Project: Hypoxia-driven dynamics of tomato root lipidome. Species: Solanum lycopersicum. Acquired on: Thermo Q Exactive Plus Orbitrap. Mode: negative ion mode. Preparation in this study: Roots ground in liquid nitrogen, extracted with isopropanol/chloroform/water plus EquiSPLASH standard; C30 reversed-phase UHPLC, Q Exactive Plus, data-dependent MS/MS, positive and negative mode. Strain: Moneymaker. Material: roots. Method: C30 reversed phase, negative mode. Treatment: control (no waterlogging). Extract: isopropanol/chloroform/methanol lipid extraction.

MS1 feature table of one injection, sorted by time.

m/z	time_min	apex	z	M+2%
117.9350	24.69	4.1e5	-	-
112.9447	24.70	1.5e5	-	-
112.9881	24.72	1.7e5	-	-
188.8870	24.73	6.9e4	-	-
113.0231	24.79	1.8e5	-	-
100.9245	24.82	1.2e5	-	-
116.9197	24.82	4.0e5	-	-
112.9458	24.82	1.5e5	-	-
885.6828	24.85	2.0e5	1	21
146.9224	24.87	1.3e5	-	-
873.6828	24.88	7.0e4	1	27
146.9221	24.91	1.3e5	-	-
112.9802	24.92	1.4e5	-	-
197.9625	24.92	1.8e5	-	-
113.0236	24.92	1.6e5	-	-
294.9503	24.92	1.0e5	1	-
280.8983	24.93	9.9e4	1	-
112.9443	24.95	1.1e5	-	-
113.0224	24.96	1.6e5	-	-
158.9899	24.96	8.3e4	-	-
112.9809	24.97	1.6e5	-	-
117.9177	24.97	1.1e5	-	-
722.4715	25.03	8.3e4	2	-
145.0495	25.05	1.8e5	-	-
113.0232	25.05	1.6e5	-	-
146.9223	25.06	1.2e5	1	-
136.8904	25.07	2.6e5	-	-
113.0233	25.08	1.8e5	-	-
135.8936	25.08	1.1e5	-	-
113.9875	25.10	4.7e5	-	-
116.9195	25.10	4.7e5	-	-
117.9350	25.10	3.8e5	-	-
165.0399	25.10	6.3e4	-	-
239.0594	25.10	1.3e5	-	-
313.0787	25.10	9.3e4	1	17
113.0227	25.13	2.0e5	-	-
210.8484	25.13	9.5e4	-	-
116.9195	25.17	4.4e5	-	-
222.8777	25.17	3.8e5	-	-
899.6986	25.17	1.9e5	1	20
224.8798	25.17	1.6e5	-	-
221.8783	25.17	1.5e5	-	-
184.8890	25.17	8.2e4	1	58
187.8880	25.17	7.8e4	-	-
117.9350	25.19	4.4e5	-	-
197.9625	25.19	2.4e5	-	-
294.9503	25.22	1.5e5	1	-
116.9197	25.24	4.2e5	-	-
112.9449	25.24	1.8e5	-	-
112.9802	25.24	1.7e5	-	-
158.9898	25.26	9.2e4	-	-
138.0184	25.27	1.4e5	-	-
887.6986	25.28	3.5e5	1	20
146.9224	25.28	1.5e5	-	-
856.6803	25.29	7.6e4	1	28
643.5949	25.29	6.9e4	1	-
641.5881	25.31	5.3e5	1	-
112.9465	25.31	1.2e5	-	-
113.0231	25.32	2.1e5	-	-
112.9804	25.34	1.8e5	-	-
116.9195	25.39	5.4e5	-	-
112.9874	25.40	1.7e5	-	-
117.9177	25.40	1.4e5	-	-
145.9225	25.42	5.2e5	-	-
112.9803	25.42	2.0e5	-	-
113.0228	25.43	2.3e5	-	-
199.8504	25.43	6.4e4	1	-
117.9350	25.44	4.7e5	-	-
100.9245	25.44	1.4e5	-	-
280.8983	25.45	1.6e5	-	-
158.9898	25.45	1.2e5	-	-
303.8985	25.45	6.8e4	-	-
182.9878	25.48	1.0e5	-	-
271.0161	25.49	3.8e5	1	-
200.8582	25.49	1.9e5	-	-
239.0594	25.49	8.6e4	-	-
313.0785	25.50	6.3e4	1	-
227.9815	25.51	1.0e5	-	-
117.9350	25.52	4.8e5	-	-
112.9802	25.53	1.9e5	-	-
259.9006	25.53	1.1e5	-	-
112.9802	25.55	1.9e5	-	-
114.9884	25.55	1.4e5	-	-
212.8491	25.58	1.5e5	-	-
209.8493	25.58	9.7e4	-	-
206.8502	25.58	8.9e4	-	-
882.6953	25.58	7.3e4	1	14
208.8482	25.58	6.7e4	-	-
113.0231	25.60	2.4e5	-	-
146.9223	25.63	1.4e5	-	-
655.6039	25.66	2.5e5	1	12
112.9456	25.66	1.9e5	-	-
913.7142	25.68	3.3e5	1	24
116.9197	25.71	4.3e5	-	-
117.9349	25.71	3.9e5	-	-
113.0230	25.72	2.4e5	-	-
887.6984	25.72	1.3e5	1	23
146.9218	25.72	1.2e5	-	-
256.9062	25.73	6.4e4	-	-
112.9802	25.75	1.9e5	-	-
160.9782	25.75	6.4e4	-	-
112.9809	25.76	1.9e5	-	-
142.9278	25.77	2.4e5	-	-
103.0386	25.77	1.5e5	-	-
334.8547	25.77	8.8e4	-	-
330.8570	25.77	7.5e4	-	-
117.9350	25.78	4.9e5	-	-
145.0495	25.79	2.2e5	-	-
112.9458	25.79	2.1e5	-	-
333.8559	25.79	8.3e4	-	-
133.9223	25.81	2.3e5	-	-
200.8582	25.81	2.1e5	-	-
335.8561	25.81	6.7e4	-	-
117.9350	25.82	4.6e5	-	-
239.0595	25.83	1.7e5	-	-
313.0787	25.83	1.2e5	-	-
165.0399	25.83	8.6e4	-	-
218.8774	25.87	1.5e5	-	-
188.8870	25.87	8.6e4	-	-
180.9722	25.88	5.1e5	-	-
222.8777	25.88	4.0e5	-	-
190.8876	25.88	1.5e5	-	-
293.0492	25.88	1.3e5	-	-
163.8393	25.88	1.3e5	-	-
165.8363	25.88	1.2e5	-	-
341.8574	25.88	1.0e5	-	-
236.0827	25.88	9.6e4	-	-
162.8924	25.88	9.3e4	-	-
235.0847	25.88	9.3e4	-	-
342.8550	25.88	9.3e4	-	-
264.9344	25.88	8.9e4	-	-
183.8971	25.88	8.9e4	-	-
187.8880	25.88	8.8e4	-	-
184.8890	25.88	8.5e4	-	-
160.8916	25.88	7.6e4	-	-
168.8352	25.88	6.7e4	-	-
129.9745	25.88	6.5e4	-	-
144.0266	25.88	6.4e4	-	-
173.8682	25.88	6.2e4	-	-
154.9726	25.91	1.1e5	-	-
146.9648	25.91	1.1e5	-	-
190.8585	25.91	1.0e5	-	-
251.8852	25.91	7.2e4	-	-
195.0243	25.91	6.7e4	-	-
272.0194	25.91	6.7e4	-	-
148.9177	25.93	7.8e4	-	-
243.8534	25.93	7.0e4	-	-
294.9503	25.94	5.2e5	1	2
113.0231	25.94	2.2e5	-	-
170.8323	25.94	7.5e4	-	-
319.8727	25.94	7.2e4	-	-
192.8557	25.94	6.7e4	-	-
280.8983	25.96	4.2e5	-	-
112.9804	25.96	1.5e5	-	-
241.8563	25.96	1.2e5	-	-
260.9163	25.96	1.1e5	-	-
243.9529	25.96	9.6e4	-	-
234.9236	25.96	6.7e4	-	-
913.7143	26.01	1.5e5	1	27
112.9800	26.04	1.8e5	-	-
114.9327	26.04	1.8e5	-	-
117.9177	26.04	1.6e5	-	-
901.7141	26.04	6.8e4	1	-
116.9195	26.05	5.7e5	-	-
117.9350	26.05	5.1e5	-	-
142.9278	26.05	2.1e5	-	-
113.0223	26.06	2.1e5	-	-
259.9006	26.06	1.2e5	1	-
112.9448	26.09	1.8e5	-	-
206.8502	26.09	9.2e4	-	-
208.8481	26.09	6.9e4	-	-
239.0594	26.10	1.2e5	-	-
210.8483	26.10	1.0e5	-	-
209.8493	26.10	1.0e5	-	-
313.0787	26.10	8.5e4	-	-
214.8509	26.10	6.3e4	-	-
146.9648	26.15	7.8e4	-	-
113.0238	26.18	1.8e5	-	-
928.7332	26.21	1.1e5	1	-
927.7300	26.24	1.6e5	-	-
112.9448	26.25	2.2e5	-	-
334.8547	26.25	9.4e4	-	-
129.0180	26.25	7.0e4	-	-
669.6195	26.27	1.7e5	1	15
113.0226	26.28	2.3e5	-	-
147.9200	26.28	8.5e4	-	-
117.9350	26.31	4.8e5	-	-
112.9801	26.31	2.1e5	-	-
112.9874	26.31	1.7e5	-	-
915.7297	26.32	1.8e5	1	21
112.9457	26.34	2.0e5	-	-
135.8936	26.34	8.2e4	-	-
227.9814	26.35	1.5e5	-	-
239.0595	26.35	1.2e5	-	-
313.0787	26.35	9.2e4	-	-
165.0399	26.35	6.7e4	-	-
112.9883	26.38	2.2e5	-	-
330.8570	26.38	8.2e4	-	-
117.9177	26.39	1.7e5	-	-
117.9350	26.40	4.9e5	-	-
118.9228	26.40	3.1e5	-	-
112.9803	26.40	2.2e5	-	-
333.8559	26.40	9.8e4	-	-
335.8560	26.40	7.3e4	-	-
258.9007	26.41	5.0e5	-	-
113.0230	26.41	2.5e5	-	-
142.9278	26.41	2.2e5	-	-
100.9245	26.41	1.7e5	-	-
336.8556	26.41	1.3e5	-	-
117.9273	26.42	4.6e5	-	-
101.9323	26.42	1.5e5	-	-
228.9937	26.42	8.1e4	-	-
317.0058	26.43	1.1e5	1	-
257.9085	26.43	8.6e4	-	-
303.8985	26.43	6.9e4	1	-
294.9503	26.44	4.9e5	1	3
280.8983	26.44	3.8e5	1	5
234.9236	26.44	6.7e4	-	-
154.9726	26.46	1.8e5	-	-
293.0492	26.46	1.1e5	-	-
342.8548	26.46	9.5e4	-	-
192.8557	26.46	8.4e4	-	-
156.8938	26.46	6.7e4	-	-
251.8852	26.46	6.7e4	-	-
159.8928	26.46	6.4e4	-	-
261.9142	26.49	2.2e5	1	-
927.7295	26.49	1.5e5	1	-
146.9223	26.49	1.4e5	-	-
146.9648	26.49	1.3e5	-	-
243.8533	26.49	9.1e4	-	-
129.9745	26.49	7.2e4	-	-
173.8681	26.49	6.7e4	-	-
183.8970	26.49	6.5e4	-	-
128.9583	26.51	1.1e5	-	-
329.9017	26.51	6.2e4	-	-
190.8585	26.53	1.2e5	-	-
195.0243	26.53	1.0e5	-	-
180.9722	26.55	5.2e5	-	-
220.8770	26.55	2.7e5	-	-
216.8791	26.55	2.5e5	-	-
219.8782	26.55	2.4e5	-	-
239.0595	26.55	2.1e5	-	-
224.8798	26.55	1.7e5	-	-
313.0786	26.55	1.7e5	-	-
221.8783	26.55	1.5e5	-	-
163.8393	26.55	1.4e5	-	-
241.8562	26.55	1.4e5	-	-
165.8363	26.55	1.3e5	-	-
165.0398	26.55	1.2e5	-	-
170.8323	26.55	1.1e5	-	-
264.9344	26.55	9.6e4	-	-
144.0266	26.55	8.9e4	-	-
168.8353	26.55	8.0e4	-	-
272.0194	26.55	7.1e4	-	-
285.0653	26.55	6.6e4	-	-
223.0280	26.55	6.4e4	-	-
116.9197	26.59	4.1e5	-	-
112.9449	26.61	1.8e5	-	-
116.9197	26.65	3.6e5	-	-
112.9462	26.65	1.8e5	-	-
683.6345	26.65	8.8e4	1	17
112.9800	26.66	2.0e5	-	-
915.7299	26.68	2.6e5	1	20
113.0229	26.68	2.3e5	-	-
158.9898	26.68	1.1e5	-	-
113.0216	26.71	7.9e4	-	-
116.9198	26.72	4.3e5	-	-
929.7455	26.74	1.2e5	1	17
313.0787	26.74	8.0e4	-	-
150.8884	26.74	6.4e4	-	-
145.0495	26.76	1.9e5	-	-
239.0594	26.76	1.2e5	-	-
154.9725	26.79	1.4e5	-	-
280.8983	26.80	4.2e5	1	-
241.8563	26.80	1.3e5	-	-
146.9648	26.80	1.2e5	-	-
163.8393	26.80	1.0e5	-	-
170.8323	26.80	7.8e4	-	-
165.8364	26.80	7.7e4	-	-
103.0386	26.83	1.5e5	-	-
116.9197	26.86	4.0e5	-	-
941.7450	26.88	3.6e5	1	24
113.0228	26.91	2.3e5	-	-
929.7456	26.91	1.5e5	1	18
150.8884	26.91	7.2e4	-	-
313.0786	26.92	7.3e4	-	-
165.0399	26.92	6.7e4	-	-
239.0595	26.93	9.8e4	-	-
258.9007	26.95	4.5e5	-	-
113.0232	26.95	2.2e5	-	-
112.9801	26.95	1.9e5	-	-
112.9464	26.95	1.5e5	-	-
317.0057	26.95	1.1e5	1	-
117.9350	26.98	4.7e5	-	-
138.0184	26.98	1.6e5	-	-
117.9177	26.98	1.3e5	-	-
697.6505	26.99	2.1e5	1	13
113.0226	27.01	2.1e5	-	-
955.7608	27.04	5.5e5	1	20
180.9722	27.05	4.8e5	1	-
154.9726	27.05	2.3e5	-	-
929.7455	27.05	1.9e5	1	23
195.0243	27.05	1.4e5	-	-
264.9344	27.05	1.0e5	-	-
129.9745	27.05	8.8e4	-	-
239.0594	27.07	1.8e5	-	-
313.0787	27.07	1.3e5	-	-
163.8393	27.07	1.1e5	-	-
165.8363	27.07	1.1e5	-	-
144.0266	27.07	8.5e4	-	-
187.8880	27.07	8.5e4	-	-
293.0491	27.07	8.3e4	-	-
165.0398	27.07	7.6e4	-	-
943.7607	27.13	4.4e5	1	21
112.9464	27.16	1.4e5	-	-
117.9350	27.19	4.4e5	-	-
112.9452	27.19	2.1e5	-	-
112.9803	27.19	2.0e5	-	-
313.0786	27.22	9.9e4	-	-
955.7608	27.24	3.3e5	1	30
239.0595	27.24	1.3e5	-	-
146.9223	27.26	8.8e4	-	-
116.9197	27.28	3.6e5	-	-
943.7610	27.28	1.1e5	-	-
280.8983	27.30	4.6e5	-	-
241.8563	27.31	1.7e5	-	-
384.9354	27.31	1.2e5	-	-
348.8858	27.31	8.8e4	-	-
711.6662	27.31	7.7e4	1	-
117.9350	27.33	4.0e5	-	-
313.0787	27.35	7.7e4	-	-
116.9197	27.37	3.5e5	-	-
112.9802	27.37	1.9e5	-	-
113.0227	27.41	2.2e5	-	-
943.7608	27.42	2.5e5	1	21
116.9197	27.43	3.4e5	-	-
117.9350	27.46	3.7e5	-	-
957.7764	27.48	3.1e5	1	24
113.0221	27.48	1.4e5	-	-
969.7765	27.58	3.4e5	1	27
239.0595	27.60	9.7e4	-	-
725.6821	27.61	1.3e5	1	-
112.9802	27.63	2.0e5	-	-
113.0230	27.65	2.5e5	-	-
112.9874	27.65	1.6e5	-	-
117.9350	27.70	4.8e5	-	-
983.7920	27.70	1.9e5	1	-
195.0243	27.70	1.7e5	-	-
144.0266	27.70	9.6e4	-	-
281.8981	27.70	6.6e4	-	-
971.7922	27.79	3.5e5	1	22
112.9806	27.83	1.7e5	-	-
145.0495	27.88	2.1e5	-	-
983.7920	27.88	1.0e5	1	-
117.9350	27.91	5.0e5	-	-
239.0595	27.91	9.3e4	-	-
112.9458	27.93	2.0e5	-	-
117.9177	27.93	1.4e5	-	-
113.0233	27.97	2.2e5	-	-
112.9883	27.97	1.9e5	-	-
997.8076	27.99	1.1e5	1	-
112.9805	28.04	1.8e5	-	-
117.9350	28.06	5.1e5	-	-
112.9802	28.06	2.4e5	-	-
985.8078	28.06	7.5e4	1	-
113.0226	28.11	2.3e5	-	-
117.9349	28.15	4.6e5	-	-
112.9446	28.17	1.6e5	-	-
250.9646	28.17	6.7e4	-	-
100.9245	28.21	1.7e5	-	-
222.8777	28.23	4.2e5	-	-
210.9158	28.23	2.2e5	-	-
293.0491	28.23	1.6e5	-	-
218.8774	28.23	1.6e5	-	-
190.8875	28.23	1.2e5	-	-
130.9277	28.23	1.1e5	-	-
264.9344	28.23	1.1e5	-	-
162.8924	28.23	1.1e5	-	-
129.9745	28.23	9.4e4	-	-
187.8880	28.23	8.3e4	-	-
117.9350	28.25	5.4e5	-	-
146.9648	28.25	2.6e5	-	-
221.8783	28.25	1.7e5	-	-
144.0266	28.25	1.3e5	-	-
226.9628	28.25	7.3e4	-	-
184.8890	28.25	7.2e4	-	-
159.8928	28.25	6.6e4	-	-
160.8916	28.25	6.5e4	-	-
101.9323	28.35	1.4e5	-	-
248.8493	28.35	1.1e5	-	-
321.8697	28.40	1.1e5	-	-
250.8471	28.40	7.1e4	-	-
142.9278	28.43	2.2e5	-	-
117.9177	28.43	1.7e5	-	-
213.9101	28.45	4.0e5	-	-
317.0058	28.45	2.2e5	-	-
302.9539	28.45	7.9e4	-	-
116.9197	28.49	4.9e5	-	-
117.9350	28.49	4.8e5	-	-
113.0230	28.49	2.2e5	-	-
